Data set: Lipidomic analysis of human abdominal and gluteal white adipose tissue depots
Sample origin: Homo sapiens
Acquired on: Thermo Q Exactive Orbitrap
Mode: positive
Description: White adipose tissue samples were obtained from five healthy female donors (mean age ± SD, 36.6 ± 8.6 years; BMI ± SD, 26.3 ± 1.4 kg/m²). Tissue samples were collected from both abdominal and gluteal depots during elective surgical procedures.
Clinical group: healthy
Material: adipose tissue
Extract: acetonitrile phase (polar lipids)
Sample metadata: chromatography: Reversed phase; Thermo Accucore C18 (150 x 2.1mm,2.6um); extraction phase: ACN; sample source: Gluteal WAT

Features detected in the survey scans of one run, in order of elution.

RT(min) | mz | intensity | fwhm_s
6.50 | 732.3765 | 1.7e5 | 11
6.50 | 739.4783 | 1.3e5 | 13
6.50 | 324.3267 | 1.2e5 | 64
6.50 | 772.4769 | 1.2e5 | 19
6.50 | 389.5890 | 9.0e4 | 352
6.50 | 727.4770 | 7.8e4 | 11
6.50 | 269.2481 | 7.5e4 | 222
6.50 | 656.5103 | 6.8e4 | 13
6.50 | 557.3469 | 6.4e4 | 13
6.50 | 341.2330 | 5.2e4 | 158
6.50 | 580.4193 | 4.8e4 | 32
6.55 | 695.4276 | 4.2e5 | 13
6.55 | 319.2272 | 2.2e5 | 11
6.55 | 386.4001 | 1.3e5 | 40
6.55 | 460.3646 | 1.1e5 | 323
6.55 | 461.8304 | 6.0e4 | 182
6.55 | 299.2223 | 5.7e4 | 139
6.55 | 466.3809 | 5.6e4 | 24
6.59 | 596.5111 | 5.5e5 | 16
6.59 | 774.5662 | 4.0e5 | 27
6.59 | 773.5517 | 2.7e5 | 37
6.59 | 427.2659 | 1.0e5 | 179
6.59 | 311.9297 | 1.0e5 | 256
6.59 | 682.5996 | 4.9e4 | 32
6.64 | 317.8861 | 1.3e5 | 344
6.64 | 796.5502 | 1.2e5 | 24
6.68 | 799.5696 | 8.2e4 | 69
6.68 | 615.4886 | 6.1e4 | 163
6.68 | 311.2574 | 4.8e4 | 24
6.68 | 417.3471 | 4.3e4 | 19
6.73 | 552.4848 | 5.2e5 | 16
6.73 | 818.5925 | 1.7e5 | 29
6.73 | 495.8908 | 1.4e5 | 40
6.73 | 512.3857 | 8.4e4 | 11
6.73 | 513.3891 | 7.8e4 | 35
6.73 | 391.8301 | 5.7e4 | 126
6.73 | 368.2205 | 4.7e4 | 11
6.77 | 556.8614 | 1.5e5 | 261
6.77 | 385.8736 | 1.1e5 | 314
6.77 | 447.3841 | 1.0e5 | 11
